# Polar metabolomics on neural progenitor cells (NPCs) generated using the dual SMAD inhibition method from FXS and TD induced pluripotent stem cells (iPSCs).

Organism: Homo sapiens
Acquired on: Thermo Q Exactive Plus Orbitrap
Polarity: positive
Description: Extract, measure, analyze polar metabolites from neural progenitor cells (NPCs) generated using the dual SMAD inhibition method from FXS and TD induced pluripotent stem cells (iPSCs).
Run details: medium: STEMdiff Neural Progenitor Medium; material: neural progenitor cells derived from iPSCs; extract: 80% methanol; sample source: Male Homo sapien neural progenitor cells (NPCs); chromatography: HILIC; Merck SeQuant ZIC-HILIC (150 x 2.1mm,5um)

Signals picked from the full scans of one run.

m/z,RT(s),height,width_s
841.105,547,2.0e5,10
791.154,547,1.8e5,14
101.108,547,1.5e5,20
273.119,547,1.4e5,13
813.134,547,9.8e4,14
257.153,547,8.8e4,18
144.066,548,6.4e5,14
422.036,548,6.0e5,11
120.066,548,3.8e5,23
168.066,548,3.2e5,11
184.102,548,2.9e5,23
100.022,548,1.6e5,16
267.174,548,1.1e5,21
160.097,548,6.3e4,67
324.059,550,4.3e5,10
379.238,550,3.9e5,148
282.118,550,3.7e5,11
119.086,550,3.5e5,37
339.264,550,2.9e5,33
407.269,550,2.7e5,34
615.155,550,2.5e5,11
284.197,550,2.4e5,31
260.053,550,1.9e5,10
653.146,550,1.6e5,11
388.181,550,1.5e5,11
171.005,550,1.2e5,9
304.100,550,1.0e5,9
646.043,550,9.7e4,9
94.066,550,7.4e4,16
498.219,550,5.5e4,6
139.050,550,5.2e4,13
262.103,551,3.4e5,10
652.053,551,2.2e5,7
205.082,551,1.3e5,16
376.053,551,1.1e5,7
248.983,551,8.7e4,6
129.055,551,6.9e4,16
238.180,551,6.5e4,16
143.040,551,5.7e4,11
121.076,551,5.2e4,14
165.091,551,5.0e4,11
120.056,551,4.6e4,11
276.119,552,2.4e5,11
141.051,552,1.9e5,28
214.969,552,1.3e5,6
267.024,552,8.5e4,6
128.954,552,7.0e4,10
227.223,552,5.5e4,11
173.129,552,4.8e4,10
330.073,554,5.3e5,9
749.108,554,2.2e5,7
191.066,554,2.0e5,16
204.134,554,1.9e5,11
234.077,554,1.5e5,11
365.105,554,1.4e5,10
235.092,554,1.0e5,41
279.686,554,7.9e4,9
428.275,554,7.7e4,26
235.056,554,7.7e4,6
161.111,554,7.2e4,74
170.093,554,5.6e4,13
185.990,555,2.8e5,6
347.074,555,2.7e5,6
89.108,555,2.5e5,10
385.059,555,2.3e5,9
327.009,555,2.2e5,6
353.062,555,1.6e5,16
241.985,555,1.5e5,6
250.051,555,9.8e4,16
305.014,555,7.8e4,6
159.077,555,6.7e4,14
185.117,555,4.3e4,14
446.033,557,2.5e5,6
205.035,557,2.3e5,18
364.994,557,2.0e5,6
488.003,557,1.6e5,7
105.104,557,9.8e4,14
221.000,557,7.2e4,7
187.108,557,6.3e4,14
176.092,557,6.0e4,20
99.067,557,5.4e4,13
466.021,558,5.7e5,7
446.047,558,4.4e5,10
120.966,558,3.1e5,17
587.052,558,2.7e5,6
205.022,558,2.0e5,10
104.111,558,1.8e5,13
400.147,558,1.7e5,11
246.049,558,1.5e5,9
179.982,558,1.4e5,16
347.167,558,1.2e5,9
146.165,558,1.0e5,7
183.992,558,8.7e4,20
349.054,558,8.6e4,10
218.150,558,8.5e4,6
93.045,558,7.0e4,9
448.290,558,5.8e4,18
190.050,558,5.5e4,37
220.004,560,5.5e5,11
353.114,560,2.5e5,10
